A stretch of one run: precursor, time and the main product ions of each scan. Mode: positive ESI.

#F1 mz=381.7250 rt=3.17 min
(133.0841 100) / (373.2070 54) / (210.1109 51) / (362.2157 40) / (89.0574 38) / (373.7163 37) / (177.1049 33) / (219.1213 28) / (265.1608 26) / (273.6970 19)
(196.0817 18) / (232.1247 18) / (199.1021 16) / (147.0517 16) / (152.0550 16) / (365.1809 15) / (87.0526 15) / (103.0527 15) / (243.1152 15) / (105.0394 14)
(221.1369 14) / (187.0991 14)

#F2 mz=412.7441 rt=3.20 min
(89.0568 100) / (133.0830 83) / (177.1101 60) / (87.0419 33) / (221.1369 32) / (404.2283 29) / (404.7382 25) / (307.1768 24) / (131.0690 23) / (155.0672 20)
(285.1577 20) / (411.1935 19) / (393.2094 19) / (305.1544 17) / (175.0921 16) / (349.1930 14) / (353.2293 13) / (204.0742 12) / (405.7343 12) / (230.1126 12)
(243.1245 12) / (317.0907 11)

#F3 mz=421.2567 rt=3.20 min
(89.0586 100) / (404.2259 75) / (133.0849 49) / (177.1095 37) / (404.7253 34) / (415.2195 31) / (412.7626 29) / (111.0400 28) / (413.2437 26) / (415.7206 23)
(155.0995 20) / (195.1178 19) / (122.0651 19) / (244.1580 15) / (193.9975 15) / (393.2155 15) / (230.1098 14) / (363.1900 14) / (418.7849 14) / (337.7013 14)
(338.2020 14) / (371.1881 14)

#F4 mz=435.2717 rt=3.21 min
(403.2062 100) / (403.7036 52) / (414.1964 45) / (406.2147 32) / (285.1562 29) / (392.1839 29) / (134.0831 28) / (414.6972 27) / (174.0748 25) / (233.0647 23)
(177.1102 22) / (218.0996 21) / (337.0663 21) / (426.7528 20) / (125.0552 20) / (365.1566 19) / (210.1126 19) / (263.1090 19) / (433.1508 18) / (131.0704 18)
(133.0857 18) / (381.1901 18)

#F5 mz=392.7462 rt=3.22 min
(133.0835 100) / (89.0570 46) / (177.1105 26) / (384.2305 23) / (221.1358 21) / (243.1485 16) / (265.1596 13) / (384.7358 11) / (239.1503 7) / (327.1888 7)
(283.1843 7) / (124.0778 7) / (87.0438 7) / (155.0960 7) / (362.2168 6) / (117.0921 6) / (166.0861 5) / (177.0853 5) / (195.1231 5) / (111.0701 4)
(375.1631 4) / (90.0601 4)

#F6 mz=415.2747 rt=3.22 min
(133.0821 100) / (413.7086 49) / (89.0580 47) / (413.2099 39) / (371.2605 36) / (221.1356 32) / (297.9010 30) / (399.2553 29) / (153.1264 26) / (177.1030 26)
(263.1402 26) / (318.1647 24) / (131.0696 22) / (237.1305 22) / (361.1558 21) / (399.1393 21) / (284.1996 20) / (406.7607 20) / (207.1122 20) / (385.2278 20)
(296.1304 20) / (201.0232 19)

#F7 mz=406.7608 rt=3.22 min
(405.2483 100) / (89.0573 36) / (131.0660 22) / (399.7406 20) / (177.1113 17) / (395.7330 16) / (133.0811 15) / (221.1383 11) / (87.0445 10) / (391.7246 10)
(207.1175 9) / (396.2251 9) / (111.0435 8) / (220.0911 8) / (404.7021 8) / (155.0686 8) / (102.0614 8) / (298.1734 8) / (265.1566 7) / (210.1163 7)
(222.1368 7) / (150.9657 7)

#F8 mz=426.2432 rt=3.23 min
(133.0841 100) / (89.0583 47) / (177.1081 30) / (111.0426 20) / (155.0667 18) / (263.1439 18) / (87.0415 16) / (175.0911 15) / (99.0425 15) / (178.1187 12)
(129.0501 11) / (305.1547 11) / (241.1395 10) / (219.1222 10) / (195.1237 9) / (199.1000 9) / (221.1413 8) / (285.1609 8) / (265.1626 8) / (185.1080 7)
(371.2321 7) / (283.1855 7)

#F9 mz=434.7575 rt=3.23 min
(133.0833 100) / (89.0577 87) / (426.2447 45) / (177.1118 31) / (111.0411 24) / (426.7472 21) / (241.1331 17) / (307.1723 14) / (87.0420 13) / (195.1193 12)
(315.6812 11) / (99.0397 11) / (219.1198 11) / (327.2003 10) / (285.1625 10) / (263.1559 9) / (434.7599 8) / (166.0874 8) / (221.1292 8) / (220.1219 8)
(131.0708 8) / (155.0685 8)

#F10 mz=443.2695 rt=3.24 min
(133.0837 100) / (426.2467 50) / (177.1120 44) / (437.2361 44) / (155.0710 37) / (434.7618 34) / (111.0419 32) / (437.7372 32) / (435.2578 27) / (89.0579 26)
(426.7430 25) / (307.6730 25) / (435.7764 24) / (241.1498 21) / (380.2257 20) / (349.1941 18) / (99.0439 16) / (85.0686 16) / (134.0859 15) / (251.0840 15)
(427.2481 15) / (124.0808 15)

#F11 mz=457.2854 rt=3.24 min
(425.2166 100) / (251.0774 48) / (436.2192 42) / (271.0849 37) / (426.2189 36) / (177.1113 27) / (425.7155 26) / (277.0999 26) / (135.1073 26) / (176.0722 26)
(437.2237 26) / (441.7739 26) / (218.1027 25) / (260.0898 25) / (372.1904 24) / (426.7312 24) / (331.1734 23) / (233.0626 23) / (219.1573 22) / (449.2905 21)
(133.1051 21) / (321.1325 21)

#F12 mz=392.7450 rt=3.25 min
(133.0868 100) / (162.0875 48) / (177.1113 46) / (312.9674 43) / (89.0574 43) / (329.7205 40) / (365.1123 37) / (230.9931 36) / (347.1902 36) / (391.1951 35)
(146.0875 34) / (103.0390 32) / (147.0980 26) / (163.0974 26) / (382.2278 25) / (165.0740 25) / (243.1543 25) / (372.2036 24) / (177.0895 23) / (353.2273 23)
(253.1241 22) / (208.0899 21)

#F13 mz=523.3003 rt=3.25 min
(523.3060 100) / (133.0832 19) / (177.1133 13) / (283.1761 11) / (404.2316 8) / (157.0851 7) / (340.1844 7) / (459.2910 7) / (282.1272 6) / (331.1606 6)
(415.2564 6) / (217.1009 6) / (254.1176 6) / (500.7466 6) / (219.1187 6) / (360.2016 6) / (407.0516 6) / (327.2086 5) / (357.1865 5) / (175.1312 5)
(179.1250 5) / (446.2762 5)

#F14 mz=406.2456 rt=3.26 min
(133.0831 100) / (89.0573 71) / (177.1094 52) / (221.1344 25) / (406.2456 19) / (199.1208 15) / (155.0953 14) / (243.1495 7) / (193.0473 6) / (87.0409 6)
(124.0779 5) / (265.1639 5) / (117.0884 5) / (175.0905 4) / (239.1441 4) / (176.1153 4) / (146.0941 3) / (102.0644 3) / (134.0868 3) / (178.1116 3)
(164.1005 3) / (90.0589 3)

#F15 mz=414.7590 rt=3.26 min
(133.0836 100) / (89.0576 67) / (177.1100 47) / (406.2501 33) / (221.1367 23) / (265.1649 15) / (199.1286 14) / (243.1475 13) / (124.0791 12) / (232.1327 9)
(210.1101 8) / (309.1855 8) / (188.1010 8) / (406.7491 7) / (175.1016 6) / (87.0412 6) / (219.1224 6) / (131.0672 6) / (102.0651 5) / (103.0381 5)
(274.1761 5) / (397.2256 5)

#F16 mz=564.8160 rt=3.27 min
(133.0842 100) / (556.3049 93) / (177.1116 54) / (393.2083 41) / (564.8203 39) / (556.8027 36) / (553.8398 33) / (239.1479 32) / (545.3167 29) / (349.1821 26)
(562.8350 25) / (375.1989 24) / (437.2390 23) / (481.2634 23) / (545.8181 22) / (283.1686 19) / (554.3262 18) / (415.2534 18) / (261.1282 17) / (89.0584 15)
(371.2197 15) / (287.1425 14)

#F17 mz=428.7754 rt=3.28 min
(177.1100 100) / (89.0575 91) / (133.0852 68) / (131.0724 30) / (383.2661 29) / (221.1373 28) / (175.0937 25) / (353.2144 24) / (426.7345 21) / (144.0752 18)
(217.0653 18) / (134.0884 16) / (87.0363 16) / (254.1396 16) / (317.6733 15) / (229.1557 14) / (330.0209 14) / (203.1285 14) / (139.0520 13) / (341.1731 13)
(233.0762 13) / (222.8725 12)

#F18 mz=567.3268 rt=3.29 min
(133.0843 100) / (567.3268 82) / (89.0581 45) / (177.1106 33) / (243.1217 28) / (556.3062 27) / (327.2003 25) / (287.1480 23) / (239.1482 22) / (556.8096 16)
(283.1740 15) / (111.0419 15) / (199.0894 15) / (331.1725 14) / (371.2309 13) / (195.1229 10) / (415.2541 10) / (375.1996 9) / (481.2619 9) / (131.0678 9)
(134.0912 9) / (437.2292 8)

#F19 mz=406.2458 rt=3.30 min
(133.0840 100) / (177.1099 63) / (89.0602 49) / (193.0485 36) / (113.0835 32) / (309.1849 32) / (243.1463 29) / (351.1018 28) / (283.1703 24) / (281.1039 23)
(233.0763 22) / (201.0078 22) / (228.1118 19) / (353.2083 19) / (369.1272 18) / (197.0767 18) / (287.8873 18) / (221.1358 17) / (394.2163 17) / (326.2295 17)
(319.0712 16) / (351.1961 15)

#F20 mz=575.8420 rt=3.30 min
(567.3317 100) / (133.0871 59) / (575.8455 36) / (567.8387 30) / (177.1093 29) / (155.0721 23) / (287.1472 23) / (89.0600 22) / (331.1705 19) / (131.0664 18)
(437.2404 17) / (261.1341 17) / (95.0445 17) / (199.0912 16) / (349.1783 16) / (568.3367 15) / (240.1460 15) / (195.1139 14) / (306.1619 14) / (239.1433 14)
(568.8380 12) / (531.8387 12)

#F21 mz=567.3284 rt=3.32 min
(133.0845 100) / (567.3255 97) / (89.0571 38) / (327.2018 37) / (177.1108 35) / (195.1177 27) / (239.1445 25) / (283.1700 24) / (131.0690 17) / (459.2725 16)
(199.0930 15) / (155.0623 15) / (137.0541 15) / (331.1590 14) / (565.3254 14) / (287.1407 13) / (415.2588 13) / (556.3132 12) / (545.8260 12) / (90.0622 12)
(181.0848 11) / (419.2402 11)

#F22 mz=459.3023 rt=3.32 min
(133.0822 100) / (177.1064 42) / (450.7825 37) / (134.0813 27) / (452.2915 27) / (457.7240 25) / (199.1155 23) / (456.6960 23) / (451.7972 22) / (327.1166 21)
(289.1544 20) / (413.8781 19) / (309.1884 18) / (451.2834 18) / (229.1605 18) / (348.1503 18) / (188.9776 18) / (197.1331 17) / (457.7750 17) / (406.1648 17)
(441.2626 15) / (448.2734 15)

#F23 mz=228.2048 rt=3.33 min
(183.1461 100) / (165.1305 25) / (149.0557 19) / (184.1633 17) / (204.9568 16) / (186.9534 15) / (211.0995 14)

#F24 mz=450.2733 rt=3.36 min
(133.0839 100) / (177.1103 90) / (89.0581 77) / (221.1374 31) / (199.1232 19) / (450.2729 16) / (193.0478 14) / (243.1501 13) / (131.0703 13) / (219.1205 12)
(155.0962 12) / (178.1125 12) / (237.0743 9) / (134.0880 9) / (265.1631 8) / (309.1913 8) / (431.1889 6) / (195.1229 6) / (113.0542 6) / (175.0970 6)
(146.0909 5) / (283.1725 4)

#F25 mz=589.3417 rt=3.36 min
(133.0831 100) / (371.2255 30) / (89.0594 30) / (177.1054 29) / (327.2050 26) / (287.1459 25) / (130.0843 19) / (459.2767 19) / (175.0923 18) / (265.1699 18)
(415.2454 16) / (579.3267 16) / (155.0683 15) / (168.1006 13) / (515.0576 11) / (239.1421 11) / (165.1063 11) / (219.1265 11) / (437.2447 11) / (201.1074 10)
(426.2578 10) / (215.0621 10)

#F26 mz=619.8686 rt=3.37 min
(133.0835 100) / (611.3516 66) / (619.8696 52) / (611.8528 43) / (287.1444 35) / (177.1107 34) / (89.0575 32) / (327.2014 23) / (437.2420 22) / (375.2027 21)
(283.1793 21) / (95.0462 16) / (137.0576 16) / (349.1806 16) / (393.2075 14) / (131.0696 14) / (612.3575 13) / (589.8318 12) / (306.1567 11) / (589.3378 11)
(130.0834 11) / (151.0906 11)

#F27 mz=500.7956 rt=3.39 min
(133.0836 100) / (494.8193 41) / (499.2386 32) / (177.1099 23) / (221.1373 19) / (500.7897 18) / (134.0866 17) / (457.2409 16) / (155.0677 16) / (495.3298 15)
(331.1651 14) / (261.1519 14) / (477.8825 14) / (219.1222 14) / (468.2351 13) / (312.9719 13) / (189.0424 12) / (385.9904 12) / (428.5208 12) / (89.0436 11)
(419.2184 11) / (327.1248 11)

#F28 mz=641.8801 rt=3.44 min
(333.0640 100) / (133.0835 53) / (641.8807 47) / (633.8915 27) / (89.0558 20) / (327.2036 17) / (151.0909 16) / (532.5272 15) / (459.2773 15) / (353.2127 15)
(243.1160 14) / (177.1095 14) / (394.2134 13) / (589.3646 12) / (634.4073 12) / (476.3091 11) / (623.2565 11) / (599.2792 11) / (630.0078 11) / (505.2778 11)
(291.0551 10) / (634.3649 10)

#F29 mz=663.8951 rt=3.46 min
(133.0851 100) / (177.1112 72) / (663.9001 68) / (655.3866 45) / (89.0585 35) / (655.8877 32) / (393.2110 30) / (481.2606 27) / (437.2358 25) / (656.3997 17)
(243.1198 17) / (239.1464 16) / (419.2224 16) / (195.1171 15) / (256.1706 14) / (221.1390 13) / (95.0492 13) / (525.2981 13) / (113.0628 13) / (283.1743 12)
(331.1811 12) / (349.1717 12)

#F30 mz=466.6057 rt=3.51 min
(133.0848 100) / (177.1104 63) / (89.0575 49) / (459.2777 16) / (195.1207 15) / (415.2588 15) / (87.0414 14) / (95.0480 13) / (283.1753 13) / (371.2363 12)
(175.1013 11) / (239.1410 10) / (151.0954 10) / (327.1939 9) / (178.1146 9) / (113.0552 8) / (221.1308 8) / (265.1650 8) / (155.0949 7) / (464.2985 7)
(199.0979 7) / (269.8177 7)

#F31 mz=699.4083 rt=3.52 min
(133.0857 100) / (699.4072 95) / (177.1099 73) / (221.1341 48) / (283.1716 38) / (459.2762 24) / (131.0687 19) / (415.2545 19) / (155.0726 17) / (371.2257 16)
(331.1819 16) / (463.2540 15) / (655.8957 15) / (87.0420 15) / (375.2026 15) / (195.1192 15) / (696.8679 15) / (696.3712 13) / (697.4491 13) / (696.4220 13)
(239.1522 13) / (688.3992 13)

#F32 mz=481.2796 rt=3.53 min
(133.0847 100) / (89.0587 76) / (177.1105 41) / (283.1743 24) / (371.2250 21) / (327.2000 19) / (415.2500 15) / (239.1494 14) / (87.0414 13) / (155.0643 11)
(175.0927 10) / (113.0584 10) / (459.2790 10) / (243.1241 9) / (131.0651 9) / (195.1245 9) / (349.1802 8) / (221.1359 8) / (133.1091 8) / (134.0880 7)
(179.1268 7) / (151.0940 7)

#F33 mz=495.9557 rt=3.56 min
(133.0841 100) / (89.0575 75) / (177.1093 63) / (195.1205 23) / (415.2486 14) / (87.0422 14) / (331.1737 14) / (239.1457 13) / (134.0882 11) / (283.1631 11)
(221.1350 10) / (131.0687 10) / (327.1989 10) / (175.0931 10) / (243.1258 10) / (459.2771 9) / (371.2239 8) / (90.0616 7) / (416.2579 7) / (135.0896 6)
(111.0417 6) / (313.8530 6)

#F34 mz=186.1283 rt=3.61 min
(186.1291 100) / (163.1151 63) / (164.1276 18) / (158.1090 16) / (163.0817 15) / (127.0849 15) / (145.1077 15) / (127.9741 12) / (169.1211 9) / (162.0986 7)

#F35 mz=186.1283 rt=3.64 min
(163.1140 100) / (99.0595 47) / (127.0921 37) / (145.1051 31) / (128.0930 17) / (95.9650 14) / (163.0614 14) / (93.0379 13) / (164.1154 13) / (181.1213 13)
(127.1177 6)

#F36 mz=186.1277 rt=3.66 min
(163.1143 100) / (145.1027 31) / (75.0243 18) / (158.1159 18) / (168.1027 15) / (176.9934 14) / (127.0881 13) / (170.0815 11) / (146.1113 8)

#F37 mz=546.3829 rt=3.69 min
(546.3824 100) / (529.3511 46) / (147.0985 26) / (103.0704 19) / (205.1221 16) / (177.1084 15) / (342.2413 15) / (330.1563 14) / (101.0569 14) / (134.0830 13)
(239.1385 13) / (371.2303 13) / (253.1686 12) / (369.2297 12) / (219.1506 12) / (277.0967 12) / (191.1236 12) / (121.0609 11) / (544.3577 11) / (244.1281 11)
(263.1843 11) / (453.0426 11)

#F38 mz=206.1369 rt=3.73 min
(206.1352 100) / (76.0735 16) / (170.1213 14)

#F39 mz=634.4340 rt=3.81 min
(634.4386 100) / (133.0859 70) / (89.0559 55) / (437.2343 52) / (87.0428 41) / (191.1271 40) / (632.4287 39) / (631.7563 38) / (228.1236 37) / (523.3072 34)
(349.1879 33) / (177.1086 33) / (617.4055 33) / (628.1426 33) / (131.0913 31) / (148.1052 31) / (467.2630 31) / (223.1361 31) / (570.2935 31) / (632.3981 30)
(580.3640 30) / (233.1452 29)

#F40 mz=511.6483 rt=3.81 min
(133.0845 100) / (89.0582 78) / (177.1113 73) / (131.0709 37) / (90.0610 27) / (221.1308 24) / (481.2692 23) / (208.1423 19) / (193.0937 18) / (138.0724 17)
(113.0598 17) / (175.0993 17) / (283.1791 17) / (87.0417 16) / (230.1436 16) / (353.2244 15) / (99.0408 15) / (176.0825 15) / (265.0759 15) / (362.7187 14)
(222.1619 14) / (212.1566 13)

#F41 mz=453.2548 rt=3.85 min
(193.0482 100) / (237.0751 33) / (103.0732 18) / (306.1555 16) / (89.0564 16) / (215.0936 12) / (189.0416 11) / (399.8379 11) / (101.0637 10) / (444.7431 10)
(445.2301 10) / (134.0838 10) / (193.0805 9) / (309.9207 9) / (228.1157 9) / (194.0476 9) / (133.0832 9) / (265.1559 9) / (318.1538 9) / (177.1154 9)
(451.3220 9) / (209.0287 8)

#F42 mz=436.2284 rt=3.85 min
(193.0449 100) / (221.1365 24) / (133.0822 21) / (211.1178 19) / (149.0188 18) / (238.0717 15) / (115.0709 14) / (237.0729 14) / (397.2055 14) / (273.1461 13)
(276.1460 12) / (372.2605 12) / (401.0740 12) / (242.1378 11) / (265.1646 10) / (210.1082 10) / (281.1009 10) / (327.1965 10) / (317.2122 9) / (177.1130 9)
(87.0383 8) / (434.2479 8)

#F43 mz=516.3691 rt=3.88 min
(516.3701 100) / (499.3548 79) / (177.1136 68) / (161.1166 55) / (219.1640 42) / (147.1004 42) / (500.3583 38) / (206.1433 36) / (113.0602 34) / (175.1304 34)
(433.0716 30) / (415.0132 29) / (189.1519 29) / (263.0298 27) / (217.1425 26) / (307.1962 25) / (365.2487 25) / (514.2300 24) / (89.0586 24) / (379.6966 23)
(352.1927 20) / (485.2764 20)

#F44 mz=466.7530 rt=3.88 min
(193.0475 100) / (237.0733 23) / (133.0847 18) / (150.0249 12) / (89.0570 12) / (177.1089 12) / (175.0933 11) / (195.0535 10) / (149.0234 9) / (249.0351 9)
(151.1418 8) / (202.1159 7) / (235.1552 7) / (423.8934 7) / (454.9403 7) / (286.1869 6) / (452.1843 6) / (284.1169 6) / (387.2024 6) / (353.9168 6)
(353.2150 6) / (139.1057 6)

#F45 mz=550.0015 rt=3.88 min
(133.0838 100) / (177.1126 95) / (193.0436 53) / (526.9941 52) / (305.1614 48) / (89.0606 45) / (430.7341 43) / (88.9006 40) / (526.0010 36) / (399.2584 35)
(124.0770 33) / (548.1850 33) / (397.2363 33) / (221.1356 32) / (531.2092 32) / (527.4927 31) / (281.1591 30) / (439.2282 30) / (131.0714 29) / (271.1556 28)
(283.1677 28) / (489.1687 27)

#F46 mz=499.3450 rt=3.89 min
(103.0730 100) / (205.1356 55) / (237.0798 43) / (323.8366 42) / (193.0511 41) / (89.0589 33) / (442.3170 33) / (113.0566 32) / (333.1569 31) / (385.0946 30)
(460.0824 29) / (235.0648 27) / (422.1474 27) / (461.2390 27) / (346.0277 26) / (447.0164 25) / (104.0748 24) / (110.0629 24) / (205.1760 24) / (209.1127 22)
(261.1045 22) / (467.2462 21)

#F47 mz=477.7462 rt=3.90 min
(193.0470 100) / (237.0735 43) / (133.0849 27) / (89.0565 18) / (149.0232 14) / (221.1389 12) / (201.8575 10) / (233.1539 10) / (295.2415 9) / (271.1201 8)
(178.1135 8) / (257.1289 8) / (461.2929 8) / (266.1724 8) / (273.1220 8) / (461.3239 8) / (281.0927 7) / (238.0821 7) / (393.7401 7) / (475.2794 7)
(413.7272 7) / (194.0509 7)

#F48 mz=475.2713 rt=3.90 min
(193.0462 100) / (237.0721 44) / (177.1113 42) / (348.1978 34) / (191.0923 33) / (414.2246 33) / (331.6823 32) / (335.0474 32) / (407.1301 31) / (204.1354 30)
(297.1499 30) / (194.1144 27) / (413.2545 25) / (149.0253 24) / (189.0370 24) / (319.1769 24) / (148.1093 22) / (349.1352 22) / (456.3187 22) / (270.1157 21)
(457.7456 20) / (332.1719 19)

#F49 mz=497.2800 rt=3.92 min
(193.0445 100) / (237.0783 62) / (488.7674 27) / (175.0954 21) / (218.0885 20) / (147.0978 18) / (194.0578 17) / (188.1597 16) / (248.9567 16) / (491.2560 16)
(145.0916 15) / (269.1455 15) / (265.1599 13) / (421.0240 13) / (114.0868 13) / (365.1488 13) / (371.1825 12) / (468.2895 12) / (326.1260 11) / (471.2415 11)
(160.0856 11) / (281.0984 11)

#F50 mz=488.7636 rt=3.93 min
(193.0456 100) / (89.0591 68) / (133.0870 59) / (237.0775 40) / (177.1171 38) / (469.3110 36) / (487.2233 31) / (437.2580 27) / (174.0695 26) / (383.1875 24)
(450.2967 24) / (305.1487 24) / (149.0155 20) / (279.1080 20) / (139.0402 20) / (240.1405 19) / (471.1468 19) / (384.2405 18) / (482.2777 18) / (178.1408 18)
(281.0769 17) / (458.0257 17)

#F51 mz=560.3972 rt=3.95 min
(543.3680 100) / (544.3771 83) / (263.1814 58) / (147.1012 56) / (558.3823 54) / (221.1297 48) / (235.1476 46) / (237.0382 46) / (102.0638 45) / (84.0418 42)
(101.0558 41) / (144.0765 41) / (161.1160 40) / (203.1262 40) / (247.1341 40) / (307.2242 39) / (205.1341 36) / (357.1805 36) / (233.1740 35) / (191.0363 34)
(305.1684 34) / (513.3036 34)

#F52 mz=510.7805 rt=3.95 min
(193.0476 100) / (237.0685 39) / (133.0833 29) / (194.0544 24) / (509.2308 23) / (253.1284 20) / (238.0739 18) / (342.1450 17) / (319.2060 17) / (89.0633 16)
(196.0862 16) / (147.0974 16) / (218.0942 15) / (265.1699 15) / (351.2072 15) / (177.1117 14) / (433.1562 13) / (207.0966 13) / (289.1266 13) / (503.3160 13)
(369.1738 13) / (309.1864 13)

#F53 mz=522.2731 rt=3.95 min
(193.0464 100) / (237.0723 54) / (177.1059 31) / (199.1170 15) / (133.0828 14) / (342.1979 11) / (238.0697 11) / (464.6797 11) / (281.0981 9) / (520.3140 9)
(453.1884 9) / (103.0390 9) / (457.0624 9) / (251.0807 9) / (182.0809 8) / (513.2618 8) / (491.7616 8) / (265.1599 8) / (349.1860 8) / (175.0944 7)
(195.0489 7) / (132.0689 7)

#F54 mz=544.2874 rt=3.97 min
(193.0475 100) / (237.0718 33) / (133.0834 28) / (89.0572 20) / (194.0526 19) / (177.1040 18) / (221.1343 14) / (149.0192 13) / (238.0799 13) / (524.2883 11)
(533.3022 11) / (511.1654 10) / (188.0981 10) / (541.3070 10) / (305.1046 10) / (352.2411 10) / (254.1488 10) / (262.1088 9) / (432.1839 9) / (293.1409 9)
(535.2565 9) / (147.1017 9)

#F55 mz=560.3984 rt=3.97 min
(560.4004 100) / (133.0829 58) / (193.0457 53) / (543.3756 23) / (555.3233 20) / (543.3211 19) / (235.0635 19) / (189.1095 18) / (355.2302 18) / (527.3187 17)
(549.5208 17) / (554.8167 16) / (149.0196 16) / (194.0531 16) / (89.0560 15) / (350.2675 14) / (498.4953 14) / (557.7658 14) / (424.2568 13) / (192.0987 13)
(544.3716 13) / (555.2437 13)

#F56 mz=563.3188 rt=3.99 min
(193.0467 100) / (237.0742 51) / (133.0836 27) / (557.2874 16) / (325.1328 14) / (555.3137 11) / (554.8036 10) / (369.1515 9) / (177.1087 7) / (89.0581 7)
(265.1790 6) / (188.1063 6) / (555.8083 6) / (317.7058 6) / (131.0642 5) / (561.2601 5) / (110.0309 5) / (221.1438 5) / (543.0353 5) / (543.3711 4)
(547.3093 4) / (199.1147 4)

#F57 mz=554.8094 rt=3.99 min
(193.0463 100) / (133.0834 61) / (237.0750 57) / (325.1235 34) / (221.1361 32) / (228.1239 25) / (89.0602 24) / (238.0741 21) / (307.1151 19) / (284.1187 17)
(240.0941 16) / (95.0494 16) / (409.1397 15) / (272.1408 14) / (133.1141 14) / (198.0916 14) / (177.1191 14) / (442.6579 13) / (407.2243 12) / (424.2093 12)
(194.0311 12) / (295.7020 11)

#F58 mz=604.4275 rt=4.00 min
(604.4270 100) / (587.4025 28) / (133.0839 27) / (221.1372 23) / (602.4236 21) / (147.0993 21) / (602.3848 19) / (237.0852 16) / (263.1510 14) / (339.7099 14)
(120.0857 13) / (562.1396 12) / (572.2286 12) / (600.3416 12) / (171.1070 12) / (177.1110 12) / (586.0693 11) / (265.1618 11) / (323.6718 11) / (578.7082 11)
(562.7369 11) / (593.3418 10)

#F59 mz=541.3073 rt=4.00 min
(193.0483 100) / (89.0586 32) / (133.0850 29) / (541.3015 27) / (281.1071 26) / (532.8001 25) / (177.1109 24) / (413.1799 24) / (218.0837 23) / (302.1273 18)
(237.0776 17) / (161.1192 17) / (528.0166 16) / (131.0515 16) / (176.1234 14) / (202.0983 13) / (295.0773 13) / (326.1311 13) / (255.0845 13) / (233.1094 12)
(375.2014 12) / (202.8405 12)

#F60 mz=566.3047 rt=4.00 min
(193.0472 100) / (237.0743 50) / (133.0858 29) / (555.3315 23) / (554.8139 19) / (221.1415 17) / (195.0529 17) / (282.0917 17) / (199.1243 16) / (219.1061 15)
(533.7948 15) / (459.2547 12) / (280.1459 12) / (276.1585 12) / (524.2954 12) / (129.0920 12) / (177.1128 11) / (194.0531 11) / (350.6521 11) / (150.0257 11)
(369.1406 11) / (497.7630 11)

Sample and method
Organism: Homo sapiens
Mass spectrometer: maXis
Preparation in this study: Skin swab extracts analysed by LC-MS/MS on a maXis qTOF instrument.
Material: skin swab extract
Title: skin swabs
Accession: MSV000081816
